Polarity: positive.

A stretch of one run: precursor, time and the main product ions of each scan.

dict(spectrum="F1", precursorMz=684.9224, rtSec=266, masses=np.array([89.0587,133.0846,149.0931,239.1684,666.3747,681.4163,682.3451,682.3904,682.4386,683.3779]), heights=np.array([59,53,38,36,37,46,35,51,35,100]))

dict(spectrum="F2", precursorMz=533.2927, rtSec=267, masses=np.array([97.0999,125.0970,187.1304,227.1223,245.1400,373.2148,497.2757,515.2922,530.3038,531.2983]), heights=np.array([40,43,49,35,27,27,35,41,32,100]))

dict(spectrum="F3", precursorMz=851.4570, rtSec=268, masses=np.array([167.0720,217.1451,663.3455,835.4905,847.4576,847.5455,848.4628,849.4436,849.4980,851.4579]), heights=np.array([7,6,7,6,14,8,12,8,11,100]))

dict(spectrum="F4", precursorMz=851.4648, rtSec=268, masses=np.array([133.0846,227.0581,439.2332,481.1848,847.4513,848.4679,848.4994,849.4237,849.4747,851.4659]), heights=np.array([6,8,8,6,13,7,7,6,9,100]))

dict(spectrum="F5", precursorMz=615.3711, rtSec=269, masses=np.array([171.1027,215.1242,227.1248,411.2030,599.3329,612.3198,612.3555,613.3235,613.8222,615.3719]), heights=np.array([10,15,10,9,9,13,16,74,9,100]))

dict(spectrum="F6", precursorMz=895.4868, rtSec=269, masses=np.array([177.0490,215.1272,439.2284,785.3688,891.4553,891.5217,892.5254,893.4797,893.5385,895.4876]), heights=np.array([3,6,3,3,4,5,4,8,8,100]))

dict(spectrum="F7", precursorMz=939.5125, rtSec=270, masses=np.array([215.1263,216.1292,259.1516,751.4113,935.4871,935.5577,936.5649,937.5450,937.5901,939.5142]), heights=np.array([6,3,3,2,4,11,6,5,4,100]))

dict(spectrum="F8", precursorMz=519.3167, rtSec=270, masses=np.array([125.0942,245.1395,359.2091,373.2225,387.2372,499.3044,501.3096,517.2728,517.3129,517.7903]), heights=np.array([54,61,70,61,61,33,34,89,100,46]))

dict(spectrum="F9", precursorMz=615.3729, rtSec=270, masses=np.array([209.1318,215.1290,221.1292,227.1260,259.1543,612.3090,613.3208,613.3721,613.8353,615.3732]), heights=np.array([9,28,9,8,10,39,46,11,9,100]))

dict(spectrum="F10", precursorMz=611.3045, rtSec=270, masses=np.array([97.0667,177.1103,187.1344,199.1380,215.1228,423.2134,603.8086,608.3550,609.3263,611.3069]), heights=np.array([11,18,24,18,14,12,11,11,61,100]))

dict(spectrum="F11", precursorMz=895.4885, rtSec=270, masses=np.array([215.1297,309.1616,537.2899,850.9418,891.5453,892.4645,892.5376,892.5795,893.5165,895.4883]), heights=np.array([11,5,5,5,8,6,6,4,12,100]))

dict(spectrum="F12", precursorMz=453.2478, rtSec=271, masses=np.array([171.0971,191.1044,199.1346,200.1347,227.1246,293.1833,433.2518,451.2151,451.2613,453.2455]), heights=np.array([16,10,13,13,14,11,10,11,17,100]))
